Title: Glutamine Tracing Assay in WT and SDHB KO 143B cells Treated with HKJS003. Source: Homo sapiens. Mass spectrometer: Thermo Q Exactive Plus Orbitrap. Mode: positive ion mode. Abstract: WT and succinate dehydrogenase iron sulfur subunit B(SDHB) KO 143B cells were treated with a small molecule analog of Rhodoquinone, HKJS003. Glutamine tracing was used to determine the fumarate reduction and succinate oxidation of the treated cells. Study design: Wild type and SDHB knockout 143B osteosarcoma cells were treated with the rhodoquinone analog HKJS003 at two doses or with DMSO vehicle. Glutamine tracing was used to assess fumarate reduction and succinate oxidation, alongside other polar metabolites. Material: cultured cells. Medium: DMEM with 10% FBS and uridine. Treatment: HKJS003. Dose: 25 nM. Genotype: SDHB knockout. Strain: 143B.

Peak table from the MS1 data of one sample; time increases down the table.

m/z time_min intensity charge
242.019 6.88 2.6e5 -
121.065 6.88 2.3e5 -
437.133 6.88 1.4e5 -
112.112 6.88 1.4e5 -
164.071 6.88 1.3e5 -
220.037 6.88 1.1e5 -
122.096 6.88 1.0e5 -
160.076 6.88 9.2e4 -
632.157 6.88 9.1e4 -
227.079 6.88 7.9e4 -
186.124 6.88 6.9e4 -
172.170 6.88 6.6e4 -
158.100 6.88 6.0e4 -
220.925 6.88 5.9e4 -
109.065 6.88 5.0e4 -
393.206 6.88 4.7e4 -
614.484 6.88 4.5e4 -
247.106 6.88 4.4e4 -
183.079 6.90 2.3e5 -
206.081 6.90 1.1e5 -
109.076 6.90 1.0e5 -
193.095 6.90 7.7e4 -
125.082 6.90 7.1e4 -
108.081 6.90 4.9e4 -
143.118 6.90 4.5e4 -
106.087 6.90 4.3e4 -
190.050 6.90 4.2e4 -
241.155 6.93 4.1e5 1
163.054 6.93 2.2e5 -
118.123 6.93 1.3e5 -
286.104 6.93 9.2e4 -
307.065 6.93 7.1e4 -
133.061 6.93 6.8e4 -
224.059 6.93 6.2e4 -
87.056 6.93 5.1e4 -
273.108 6.93 5.1e4 -
708.511 6.93 4.5e4 -
237.196 6.93 3.9e4 -
225.173 6.95 4.5e5 -
429.101 6.95 2.5e5 1
143.082 6.95 1.3e5 -
230.114 6.95 6.1e4 -
758.222 6.95 5.9e4 -
322.188 6.95 4.9e4 -
174.149 6.95 4.5e4 -
398.174 6.95 3.1e4 -
234.185 6.95 2.7e4 -
82.066 6.98 6.8e4 -
225.124 6.98 5.7e4 -
306.159 6.98 5.4e4 -
181.122 6.98 4.6e4 -
89.060 6.98 4.4e4 -
220.133 6.98 3.8e4 -
420.332 6.98 3.8e4 -
138.055 6.98 3.2e4 -
146.081 7.00 2.8e5 -
248.027 7.00 2.2e5 -
119.084 7.00 1.3e5 -
119.086 7.00 4.2e4 -
198.017 7.00 4.1e4 -
336.311 7.00 3.8e4 -
436.342 7.00 2.8e4 -
343.132 7.00 2.5e4 -
173.129 7.00 2.5e4 -
110.060 7.03 1.5e5 -
203.223 7.03 1.4e5 -
89.108 7.03 1.2e5 -
264.001 7.03 7.3e4 -
161.092 7.03 5.7e4 -
141.051 7.03 4.5e4 -
130.164 7.03 4.2e4 -
165.068 7.03 4.0e4 -
368.425 7.03 3.6e4 -
169.097 7.03 3.4e4 -
113.060 7.03 2.2e4 -
95.061 7.05 3.4e5 -
229.155 7.05 3.2e5 -
156.991 7.05 2.3e5 -
125.038 7.05 9.6e4 -
172.034 7.05 7.6e4 -
343.234 7.05 6.3e4 -
97.992 7.05 4.7e4 -
221.074 7.05 3.5e4 -
137.108 7.05 3.3e4 -
246.152 7.05 2.2e4 -
157.989 7.07 2.0e5 -
124.041 7.07 8.6e4 -
118.082 7.07 7.1e4 -
99.092 7.07 6.7e4 -
154.990 7.07 6.7e4 -
212.033 7.07 6.0e4 -
122.007 7.07 5.7e4 -
78.956 7.07 5.6e4 -
130.154 7.07 4.8e4 -
124.112 7.07 4.6e4 -
532.440 7.07 4.2e4 -
170.081 7.07 3.8e4 -
204.123 7.07 3.7e4 -
208.133 7.07 3.6e4 -
164.067 7.10 3.3e5 -
